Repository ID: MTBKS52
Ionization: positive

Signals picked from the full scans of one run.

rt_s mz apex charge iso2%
947 783.582 4.0e1 - -
947 510.506 4.0e1 - -
947 702.696 2.8e1 - -
947 677.674 2.1e1 - -
947 651.670 2.1e1 - -
947 627.580 1.9e1 - -
947 804.561 1.5e1 - -
947 250.186 1.1e1 - -
948 610.630 4.5e1 - -
948 633.617 4.0e1 - -
948 593.587 3.7e1 - -
948 551.544 3.6e1 - -
948 639.664 2.2e1 - -
948 723.647 1.2e1 - -
948 228.202 1.1e1 - -
948 619.598 4.0e1 - -
948 649.644 2.9e1 - -
948 494.467 2.0e1 - -
948 470.477 2.0e1 - -
948 547.497 2.0e1 - -
948 632.445 1.9e1 - -
948 443.357 9.1e0 - -
949 644.610 3.5e1 - -
949 565.547 3.4e1 - -
949 354.197 2.6e1 - -
949 535.512 2.0e1 - -
949 466.433 1.8e1 - -
949 805.565 1.0e1 - -
949 678.682 3.5e1 - -
949 182.195 2.7e1 - -
949 670.622 2.4e1 - -
949 413.265 2.2e1 - -
949 703.695 1.5e1 - -
949 708.510 1.1e1 - -
950 524.515 5.1e1 - -
950 637.640 3.5e1 - -
950 614.573 2.9e1 - -
950 383.369 1.9e1 - -
950 399.305 1.6e1 - -
950 511.505 1.5e1 - -
950 553.552 4.0e1 - -
950 574.534 3.7e1 - -
950 541.555 3.2e1 - -
950 621.604 3.2e1 - -
950 555.571 2.6e1 - -
950 506.478 1.8e1 - -
950 357.273 1.7e1 - -
950 545.489 1.4e1 - -
950 527.552 1.1e1 - -
951 579.562 4.4e1 - -
951 537.522 3.2e1 - -
951 647.625 2.9e1 - -
951 498.510 2.9e1 - -
951 586.541 2.4e1 - -
951 541.567 1.8e1 - -
951 456.450 1.2e1 - -
951 526.529 4.2e1 - -
951 339.348 3.3e1 - -
951 595.606 3.2e1 - -
951 385.284 2.4e1 - -
951 535.496 2.3e1 - -
951 445.318 1.9e1 - -
952 549.521 3.2e1 - -
952 547.510 2.5e1 - -
952 665.677 2.4e1 - -
952 528.551 2.1e1 - -
952 670.615 2.1e1 - -
952 655.616 1.5e1 - -
952 543.575 1.1e1 - -
952 536.521 4.8e1 - -
952 573.517 2.6e1 - -
952 559.501 1.7e1 - -
953 560.522 4.3e1 - -
953 676.676 3.6e1 - -
953 223.995 3.2e1 - -
953 539.542 2.7e1 - -
953 621.625 2.7e1 - -
953 715.196 2.2e1 - -
953 136.026 1.4e1 - -
953 584.507 2.1e1 - -
953 542.566 1.9e1 - -
953 599.514 1.5e1 - -
953 138.982 1.5e1 - -
953 542.444 1.3e1 - -
953 627.544 1.2e1 - -
953 273.179 9.1e0 - -
954 611.629 3.2e1 - -
954 603.571 2.6e1 - -
954 718.725 1.8e1 - -
954 101.507 1.7e1 - -
954 499.517 1.2e1 - -
954 609.613 4.1e1 - -
954 642.602 3.4e1 - -
954 577.545 3.3e1 - -
954 553.555 2.8e1 - -
954 508.477 2.5e1 - -
954 464.409 1.3e1 - -
955 676.659 3.7e1 - -
955 617.587 3.5e1 - -
955 661.634 2.9e1 - -
